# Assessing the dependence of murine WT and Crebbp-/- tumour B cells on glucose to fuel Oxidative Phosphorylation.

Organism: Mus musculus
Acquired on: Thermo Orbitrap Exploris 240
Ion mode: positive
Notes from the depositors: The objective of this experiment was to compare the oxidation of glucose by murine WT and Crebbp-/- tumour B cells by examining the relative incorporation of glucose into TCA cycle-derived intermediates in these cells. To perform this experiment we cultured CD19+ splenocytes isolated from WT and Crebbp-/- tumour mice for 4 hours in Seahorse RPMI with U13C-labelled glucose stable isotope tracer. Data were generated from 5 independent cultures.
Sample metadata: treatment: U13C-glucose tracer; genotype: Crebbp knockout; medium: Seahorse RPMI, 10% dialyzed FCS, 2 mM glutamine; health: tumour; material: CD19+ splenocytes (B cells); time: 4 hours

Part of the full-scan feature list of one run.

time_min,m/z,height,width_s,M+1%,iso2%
6.79,194.085,1.4e6,7,-,-
6.81,212.099,1.9e6,4,-,-
6.85,214.091,4.1e6,7,-,-
6.88,104.071,4.9e6,6,-,-
6.90,100.076,5.4e6,6,-,-
6.90,194.118,1.9e6,12,-,-
6.91,95.061,2.0e6,21,-,-
6.91,102.128,1.4e6,4,-,-
6.96,102.128,1.4e6,7,7,-
6.98,104.071,5.0e6,7,-,-
6.99,423.183,4.1e6,40,16,9
7.02,315.159,1.6e6,38,12,-
7.05,194.118,1.9e6,6,-,-
7.09,212.099,1.7e6,5,-,-
7.10,194.085,1.4e6,5,-,-
7.13,120.066,5.7e6,4,-,-
7.13,214.091,4.4e6,17,-,-
7.13,95.061,2.1e6,23,-,-
7.16,445.165,5.0e6,28,-,-
7.18,194.085,1.5e6,8,-,-
7.21,250.051,1.2e6,28,8,7
7.22,234.077,1.2e7,27,8,5
7.22,212.099,2.4e6,4,-,-
7.24,104.071,5.3e6,13,5,-
7.26,194.118,1.9e6,21,-,-
7.27,171.113,4.6e6,45,-,-
7.29,104.071,5.8e6,11,-,-
7.33,126.022,4.6e6,3,-,-
7.35,132.066,1.0e7,3,-,-
7.38,100.076,5.2e6,11,-,-
7.38,212.100,1.9e6,9,-,-
7.41,501.066,1.3e6,9,8,18
7.43,132.066,5.0e7,5,5,1
7.43,126.022,1.7e7,9,2,5
7.43,214.091,5.2e6,19,-,-
7.43,251.037,2.9e6,10,4,11
7.43,133.069,2.7e6,5,3,-
7.43,626.081,1.2e6,8,15,20
7.44,132.066,4.7e7,9,5,1
7.44,343.153,8.8e6,11,12,4
7.44,93.065,3.8e6,4,-,-
7.44,86.060,1.6e6,6,5,-
7.47,90.055,4.2e6,4,-,-
7.49,132.076,3.1e7,4,-,-
7.49,258.110,9.4e6,9,9,1
7.49,194.085,1.9e6,19,-,-
7.50,100.076,5.3e6,18,-,-
7.50,156.077,2.1e6,5,-,-
7.52,93.065,1.1e7,5,-,-
7.53,234.077,5.8e6,5,-,-
7.53,90.055,5.2e6,4,7,10
7.56,132.077,7.7e7,6,0,-
7.56,133.080,3.4e6,5,2,-
7.58,104.071,4.6e6,14,-,-
7.58,112.087,3.7e6,26,5,-
7.58,95.061,2.6e6,29,-,-
7.58,194.118,2.2e6,114,-,-
7.58,343.164,1.5e6,7,11,-
7.61,234.077,8.2e6,5,8,5
7.66,445.165,3.4e6,15,14,9
7.67,156.077,3.1e6,15,7,-
7.69,146.118,2.2e6,4,9,6
7.70,147.076,1.2e7,3,-,-
7.72,217.130,1.8e6,9,8,-
7.73,130.050,1.3e7,4,2,-
7.73,84.045,1.5e6,4,-,-
7.76,194.085,1.1e6,7,-,-
7.78,100.076,5.5e6,20,-,-
7.78,84.045,4.0e6,3,-,-
7.81,169.058,5.3e6,11,-,-
7.83,147.076,1.7e8,10,5,1
7.83,358.164,9.9e6,11,14,5
7.83,84.045,5.2e6,6,4,-
7.84,130.050,4.0e7,6,0,1
7.84,131.053,2.1e6,6,4,-
7.84,101.071,1.8e6,6,6,-
7.84,148.074,1.2e6,9,5,-
7.87,133.061,7.3e6,4,-,-
7.87,104.071,2.2e6,6,-,-
7.90,112.087,3.2e6,25,-,-
7.90,132.077,1.7e6,6,-,-
7.92,133.061,8.9e6,6,4,-
7.95,104.071,7.2e6,5,-,-
7.95,353.087,1.7e6,15,-,-
7.97,348.070,3.4e6,18,12,9
7.97,156.077,2.2e6,6,-,-
7.97,559.158,2.0e6,19,21,10
8.00,87.044,2.5e6,4,-,-
8.00,90.055,2.0e6,4,-,-
8.06,104.071,2.6e7,7,5,1
8.06,87.044,3.8e6,6,5,-
8.06,86.060,3.2e6,9,4,-
8.09,308.091,1.7e7,10,12,5
8.09,315.159,3.2e6,10,14,6
8.10,104.071,2.6e7,9,5,-
8.10,148.060,1.8e7,4,15,-
8.10,519.179,2.9e6,9,18,8
8.10,330.073,2.8e6,14,13,3
8.10,156.077,1.5e6,6,-,-
8.10,194.084,1.4e6,4,-,-
8.12,100.076,5.5e6,11,-,-
8.12,214.091,4.3e6,5,-,-
8.12,118.086,1.2e6,18,8,-
8.13,102.055,1.1e6,5,-,-
8.20,212.095,1.5e8,36,7,5
8.20,194.085,2.3e6,7,-,-
8.20,151.071,1.6e6,5,11,-
8.20,106.050,1.6e6,4,-,-
8.21,148.060,7.0e7,7,9,6
8.21,100.076,5.3e6,8,-,-
8.21,84.045,2.8e6,8,7,5
8.21,359.148,2.5e6,10,19,9
8.21,213.095,1.1e6,20,-,-
8.23,104.071,4.1e6,4,-,-
8.23,102.055,2.1e6,7,10,7
8.26,234.077,5.0e6,16,-,-
8.27,423.183,2.8e6,15,19,-
8.27,194.085,2.3e6,5,8,-
8.27,95.061,2.0e6,13,-,-
8.32,100.076,5.3e6,6,-,-
8.33,395.161,2.3e7,13,-,-
8.33,194.085,1.7e6,9,-,-
8.33,606.250,1.2e6,8,-,-
8.36,184.073,4.8e8,9,5,1
8.36,367.140,6.9e7,7,11,2
8.36,185.076,2.5e7,5,2,1
8.36,427.106,5.6e6,8,10,3
8.36,578.228,3.9e6,6,22,-
8.36,550.206,2.2e6,5,16,-
8.36,389.122,1.9e6,9,13,-
8.38,202.078,2.3e6,281,-,-
8.41,206.055,3.6e6,16,6,-
8.41,184.077,3.6e6,9,-,-
8.41,396.165,2.8e6,13,16,-
8.41,185.071,1.4e6,6,8,-
8.46,134.045,1.0e7,5,8,7
8.47,262.051,8.5e6,17,5,4
8.47,194.085,1.6e6,33,-,-
8.49,100.076,5.4e6,9,-,-
8.49,95.061,1.8e6,7,-,-
8.58,95.061,1.8e6,7,-,-
8.60,234.077,5.0e6,9,-,-
8.64,104.071,3.6e6,12,-,-
8.67,234.077,5.9e6,6,-,-
8.69,171.113,3.7e6,25,-,-
8.69,185.077,1.3e6,7,-,-
8.70,104.071,4.0e6,32,-,-
8.70,95.061,2.2e6,29,-,-
8.72,445.165,2.6e6,17,13,9
8.78,100.076,5.1e6,5,-,-
8.83,112.087,3.1e6,66,-,-
8.92,171.113,3.6e6,12,-,-
8.98,239.125,2.9e6,11,20,13
8.98,399.145,1.8e6,26,-,-
8.98,236.115,1.1e6,12,28,-
9.03,142.026,6.0e6,4,-,-
9.03,194.085,1.3e6,5,-,-
9.06,100.076,5.3e6,10,-,-
9.08,283.046,5.3e6,7,5,2
9.08,353.114,4.0e6,9,9,4
9.08,424.065,2.7e6,6,7,3
9.08,565.084,1.3e6,6,9,-
9.09,194.085,1.3e6,11,-,-
9.11,214.091,3.8e6,7,9,1
9.17,428.037,2.2e6,27,12,9
9.19,433.054,1.1e6,25,26,-
9.26,100.076,5.5e6,16,-,-
9.28,416.861,1.8e6,15,5,3
9.31,171.113,2.5e6,7,-,-
9.32,184.073,1.6e6,6,-,-
9.49,100.076,5.3e6,3,-,-
9.52,100.076,5.4e6,14,-,-
9.57,171.113,2.6e6,6,-,-
9.65,112.087,2.2e6,24,-,-
9.68,171.113,3.0e6,9,-,-
9.68,194.118,1.5e6,28,-,-
9.77,95.061,1.5e6,27,-,-
9.80,104.071,2.0e6,28,-,-
9.83,104.107,2.0e6,6,-,-
9.93,171.113,2.7e6,16,-,-
9.94,194.118,1.3e6,11,-,-
9.97,104.071,2.2e6,11,-,-
9.99,112.087,2.3e6,22,-,-
9.99,234.077,1.5e6,41,-,-
10.07,508.003,1.3e6,37,-,-
10.11,214.091,2.7e6,12,-,-
10.21,171.113,2.8e6,58,-,-
10.21,194.118,1.3e6,9,-,-
10.22,214.091,2.7e6,38,9,-
10.29,212.099,1.1e6,4,-,-
10.30,100.076,5.5e6,5,-,-
10.35,100.076,5.3e6,8,-,-
10.40,112.087,2.4e6,44,-,-
10.46,100.076,5.5e6,10,-,-
10.55,100.076,5.4e6,5,-,-
10.72,104.071,2.4e6,27,-,-
10.74,194.118,1.3e6,9,-,-
10.79,100.076,5.1e6,7,-,-
10.82,95.061,1.8e6,67,-,-
10.91,194.118,1.3e6,16,-,-
10.98,189.160,1.1e6,10,10,-
11.07,234.077,2.5e6,60,-,-
11.12,171.113,3.0e6,19,-,-
11.12,214.091,2.6e6,35,8,-
11.12,104.071,2.5e6,25,-,-
11.12,194.118,1.5e6,8,-,-
11.14,100.076,5.5e6,25,-,-
11.20,100.076,5.2e6,5,-,-
11.22,212.099,1.1e6,4,-,-
11.23,234.077,2.6e6,10,-,-
11.28,112.087,2.5e6,25,-,-
11.28,194.118,1.2e6,13,-,-
11.41,104.071,2.5e6,4,5,-
11.49,112.087,2.6e6,24,-,-
11.49,104.071,2.4e6,30,-,-
11.57,100.076,5.9e6,9,6,-
11.64,214.091,2.4e6,34,-,-
11.74,234.077,3.2e6,24,-,-
11.87,234.077,3.4e6,10,-,-
11.88,95.061,1.8e6,60,-,-
11.88,194.118,1.3e6,38,-,-
11.90,171.113,2.8e6,13,-,-
11.95,112.087,2.4e6,4,-,-
11.98,104.071,2.3e6,10,-,-
12.00,100.076,5.8e6,10,5,-
12.06,100.076,5.9e6,13,-,-
12.09,112.087,2.5e6,13,-,-
12.13,194.118,1.3e6,7,-,-
12.16,234.077,3.7e6,15,-,-
12.27,214.091,2.3e6,19,8,-
12.27,194.118,1.2e6,6,-,-
12.29,171.113,2.5e6,10,-,-
12.32,234.077,3.8e6,14,-,-
12.33,100.076,5.6e6,8,-,-
12.38,212.099,1.1e6,4,-,-
12.40,175.119,5.1e6,4,-,-
12.40,112.087,2.4e6,16,-,-
12.45,175.119,2.3e7,4,6,-
12.51,175.119,4.9e7,4,-,-
12.54,202.078,1.5e6,293,-,-
12.56,386.207,6.1e6,13,15,4
12.56,100.076,6.0e6,16,-,-
12.56,112.087,2.6e6,35,-,-
12.56,171.113,2.3e6,15,-,-
12.56,95.061,1.8e6,67,-,-
12.58,175.119,5.7e7,6,7,-
12.58,214.091,2.5e6,38,-,-
12.65,212.098,1.1e6,7,-,-
12.77,194.118,1.2e6,47,-,-
12.82,100.076,6.2e6,25,-,-
12.98,234.077,4.1e6,38,-,-
13.11,104.071,1.9e6,30,-,-
13.14,100.076,5.9e6,4,-,-
13.19,95.061,1.7e6,39,-,-
13.35,100.076,6.3e6,7,-,-
13.35,234.077,4.6e6,30,-,-
13.49,214.091,2.4e6,39,7,-
13.49,194.118,1.3e6,53,-,-
13.51,100.076,6.2e6,15,-,-
13.54,112.087,2.4e6,100,-,-
13.64,100.076,6.1e6,5,-,-
13.67,234.077,4.5e6,4,-,-
13.76,100.076,6.3e6,8,-,-
13.78,214.091,2.5e6,16,8,-
13.78,95.061,1.8e6,16,-,-
13.83,234.077,4.7e6,12,-,-
13.86,171.113,2.6e6,71,-,-
13.88,100.076,6.3e6,10,-,-
14.02,171.113,2.3e6,36,-,-
14.02,194.118,1.2e6,17,-,-
14.06,104.071,1.8e6,30,-,-
14.10,95.061,1.6e6,11,-,-
14.15,214.091,2.2e6,30,-,-
14.20,234.077,4.8e6,17,-,-
14.35,234.077,4.8e6,13,-,-
14.41,100.076,6.4e6,11,-,-
14.49,100.076,6.5e6,6,-,-
14.52,104.071,1.5e6,7,-,-
14.52,194.118,1.1e6,23,-,-
14.54,214.091,2.1e6,28,-,-
14.56,234.077,5.3e6,8,8,-
14.57,445.165,1.3e6,125,16,-
14.65,234.077,5.3e6,15,-,-
14.65,104.071,1.4e6,14,-,-
14.70,100.076,6.4e6,12,-,-
14.96,214.091,1.3e6,8,-,-
14.97,112.087,2.3e6,24,-,-
14.97,95.061,1.7e6,58,-,-
14.97,194.118,1.1e6,10,-,-
14.99,128.954,3.2e6,9,-,-
15.04,100.076,6.6e6,7,6,-
15.08,100.076,6.5e6,14,-,-
15.19,128.954,7.6e7,7,1,1
15.19,358.893,1.6e6,11,5,3
15.21,234.918,6.1e7,12,3,1
15.21,274.910,4.1e7,11,3,2
15.21,340.882,1.9e7,11,3,2
15.21,318.900,1.4e7,12,4,2
15.21,380.875,8.7e6,10,4,2
15.21,424.865,7.1e6,10,4,3
15.21,446.847,6.1e6,10,6,2
15.21,526.884,5.8e6,11,7,4
15.21,296.918,5.0e6,12,-,-
15.21,548.866,4.4e6,11,7,5
15.21,570.847,4.0e6,10,7,4
15.21,464.883,3.8e6,12,8,4
15.21,252.928,3.8e6,12,4,2
15.21,654.830,2.9e6,10,10,-
15.21,486.839,2.5e6,10,5,3
15.21,800.813,2.4e6,10,12,6
15.21,592.829,2.1e6,10,10,5
15.21,694.848,2.0e6,10,9,6
15.21,610.866,2.0e6,11,8,6
15.21,552.811,1.9e6,10,6,4
15.21,676.812,1.9e6,10,10,6
15.21,202.078,1.8e6,278,-,-
15.21,530.829,1.6e6,10,7,5
15.21,738.812,1.5e6,11,11,6
15.21,614.811,1.3e6,10,11,-
15.21,778.831,1.3e6,10,11,9
15.21,698.794,1.1e6,10,8,6
15.22,168.946,3.2e7,13,-,-
15.22,402.883,8.1e6,11,4,3
15.22,486.865,5.2e6,11,7,-
15.22,380.901,4.0e6,11,5,3
15.22,632.848,3.7e6,11,10,4
15.22,208.939,3.4e6,13,-,-
15.22,716.830,3.3e6,10,12,6
15.22,508.847,2.8e6,10,6,4
15.22,884.795,1.2e6,11,18,8
15.25,128.954,7.4e7,4,1,1
15.28,128.954,7.7e7,9,-,-
15.33,100.076,6.6e6,6,-,-
15.47,250.892,1.1e6,8,-,-
15.50,144.927,1.7e6,10,-,-
15.51,95.061,1.6e6,19,-,-
15.53,100.076,6.5e6,7,-,-
15.54,176.875,2.3e6,4,-,-
15.54,94.930,2.2e6,4,-,-
15.58,78.956,1.2e6,15,-,-
15.59,160.901,3.6e6,13,1,16
15.62,176.875,4.0e6,5,1,23
15.62,94.930,3.5e6,8,-,-
15.62,95.061,1.5e6,5,-,-
15.64,100.076,6.6e6,10,-,-
15.68,95.061,1.5e6,12,-,-
15.73,100.076,6.6e6,10,-,-
15.75,250.051,5.4e6,42,-,-
15.76,100.076,6.4e6,4,-,-
15.78,171.113,1.8e6,29,-,-
15.86,112.087,2.3e6,5,-,-
15.86,171.113,2.1e6,16,-,-
15.86,194.118,1.3e6,38,-,-
15.87,100.076,6.5e6,3,-,-
15.94,112.087,2.2e6,36,-,-
16.15,171.113,2.1e6,9,-,-
16.15,95.061,1.5e6,17,-,-
16.20,234.077,4.4e6,24,-,-
16.20,214.091,2.1e6,37,-,-
16.33,234.077,5.2e6,14,-,-
16.33,104.071,1.2e6,16,-,-
16.35,95.061,1.5e6,20,-,-
16.38,171.113,2.6e6,27,-,-
16.38,214.091,2.5e6,15,-,-
16.38,194.118,1.2e6,9,-,-
16.38,194.085,1.2e6,14,-,-
16.42,100.076,6.6e6,13,6,-
16.51,112.087,2.2e6,13,-,-
16.53,234.077,5.5e6,8,-,-
16.53,104.071,1.2e6,19,-,-
16.58,95.061,1.5e6,8,-,-
16.63,214.091,2.6e6,8,-,-
16.63,194.085,1.2e6,17,-,-
16.73,100.076,6.7e6,11,-,-
16.73,234.077,5.5e6,11,-,-
16.74,445.165,1.5e6,108,-,-
16.84,100.076,6.5e6,4,-,-
16.86,214.091,3.0e6,19,-,-
16.86,95.061,1.5e6,35,-,-
16.86,194.085,1.4e6,8,-,-
16.87,104.071,1.2e6,12,-,-
16.89,112.087,2.1e6,31,-,-
16.99,234.077,5.5e6,4,-,-
17.00,214.091,2.7e6,4,-,-
17.00,194.085,1.3e6,8,-,-
17.09,171.113,2.4e6,53,9,1
17.10,100.076,6.5e6,9,0,-
17.10,104.071,1.2e6,17,-,-
17.12,234.077,5.7e6,13,8,-
17.12,194.085,1.3e6,13,-,-
17.12,212.099,1.2e6,4,-,-
17.18,100.076,6.8e6,7,-,-
17.18,214.091,2.9e6,13,-,-
17.27,104.071,1.2e6,8,-,-
17.28,194.085,1.4e6,7,-,-
17.30,234.077,5.5e6,8,-,-
17.32,95.061,1.3e6,7,-,-
17.33,212.095,6.8e7,102,-,-
17.33,214.091,3.1e6,8,-,-
17.33,112.087,2.0e6,13,-,-
